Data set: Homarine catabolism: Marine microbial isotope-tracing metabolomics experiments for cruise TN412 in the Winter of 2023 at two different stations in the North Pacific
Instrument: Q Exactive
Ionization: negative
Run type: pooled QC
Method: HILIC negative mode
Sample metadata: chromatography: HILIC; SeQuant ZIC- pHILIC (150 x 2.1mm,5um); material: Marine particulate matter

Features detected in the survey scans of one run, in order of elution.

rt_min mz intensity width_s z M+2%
20.58 78.918 3.3e4 25 - -
20.58 172.007 2.5e4 14 - -
20.58 97.028 2.1e4 10 - -
20.60 122.035 4.4e4 10 - -
20.60 121.040 3.4e4 16 - -
20.60 190.943 3.4e4 30 - -
20.60 94.029 2.8e4 12 - -
20.63 228.070 3.9e4 49 - -
20.63 224.906 2.6e4 9 - -
20.64 169.098 3.9e4 61 - -
20.64 199.170 3.6e4 33 - -
20.64 175.062 3.6e4 7 - -
20.66 140.965 4.2e4 57 - -
20.66 143.071 3.2e4 26 - -
20.69 123.055 3.9e4 12 - -
20.69 111.055 3.2e4 13 - -
20.69 234.945 3.0e4 23 - -
20.69 194.964 3.0e4 17 - -
20.71 132.056 1.2e5 25 - -
20.71 110.035 4.2e4 26 - -
20.71 137.035 3.2e4 10 - -
20.71 147.067 2.6e4 11 - -
20.72 107.024 5.3e4 13 - -
20.72 290.903 3.8e4 15 - -
20.72 114.019 3.8e4 26 - -
20.72 212.877 3.7e4 26 - -
20.72 82.960 3.5e4 13 - -
20.72 211.278 3.3e4 48 - -
20.72 72.008 2.9e4 14 - -
20.72 159.067 2.7e4 7 - -
20.74 164.983 2.7e4 12 - -
20.76 214.082 1.3e5 17 - -
20.76 61.005 4.9e4 16 - -
20.76 125.035 3.8e4 18 - -
20.77 118.040 6.3e4 18 - -
20.77 171.067 3.6e4 13 - -
20.77 124.051 3.6e4 17 - -
20.77 99.019 3.5e4 14 - -
20.77 107.043 3.4e4 8 - -
20.79 122.035 5.9e4 12 - -
20.79 131.035 5.0e4 20 - -
20.81 156.939 3.4e4 9 - -
20.82 266.929 3.7e4 13 - -
20.82 204.913 3.2e4 15 - -
20.84 198.954 5.6e4 96 - -
20.85 87.019 2.8e4 18 - -
20.87 192.910 2.4e4 8 - -
20.88 61.001 2.6e5 15 - -
20.88 150.067 4.8e4 19 - -
20.88 328.926 3.4e4 10 - -
20.88 90.009 2.8e4 13 - -
20.88 152.917 2.0e4 12 - -
20.90 172.007 2.5e4 6 - -
20.92 61.027 8.3e4 21 - -
20.92 144.975 3.0e4 10 - -
20.93 215.010 2.9e4 11 - -
20.93 116.079 2.7e4 19 - -
20.97 256.891 3.1e4 17 - -
21.00 224.930 3.7e4 59 - -
21.00 78.918 2.8e4 7 - -
21.00 124.085 2.4e4 8 - -
21.02 164.983 3.3e4 16 - -
21.03 196.935 3.5e4 21 - -
21.05 122.035 9.1e4 5 - -
21.05 61.009 4.7e4 12 - -
21.05 266.930 4.4e4 15 - -
21.05 95.979 3.9e4 42 - -
21.05 96.008 3.5e4 10 - -
21.05 244.906 2.5e4 11 - -
21.05 93.018 2.3e4 8 - -
21.06 112.998 2.8e4 9 - -
21.08 61.027 6.3e4 13 - -
21.09 220.936 4.0e4 62 - -
21.09 137.035 3.6e4 16 - -
21.11 61.008 4.2e4 14 - -
21.11 147.067 3.6e4 9 - -
21.13 214.081 1.1e5 4 - -
21.14 212.132 4.9e4 176 - -
21.14 146.024 3.9e4 41 - -
21.14 159.067 3.6e4 20 - -
21.16 144.975 3.6e4 12 - -
21.16 72.008 2.8e4 8 - -
21.17 92.049 1.3e5 122 - -
21.17 118.008 1.2e5 133 - -
21.17 204.913 3.5e4 16 - -
21.17 237.124 3.2e4 10 - -
21.19 61.017 7.1e4 12 - -
21.19 123.055 5.5e4 12 - -
21.19 119.024 3.4e4 10 - -
21.19 196.935 3.0e4 10 - -
21.19 82.960 2.7e4 17 - -
21.21 328.879 4.1e4 52 - -
21.21 276.901 3.2e4 5 - -
21.22 143.071 3.7e4 31 - -
21.24 256.236 3.1e4 16 - -
21.24 160.964 2.9e4 12 - -
21.25 61.027 6.9e4 14 - -
21.25 176.941 4.0e4 9 - -
21.25 117.018 3.6e4 51 - -
21.27 61.001 2.0e5 10 - -
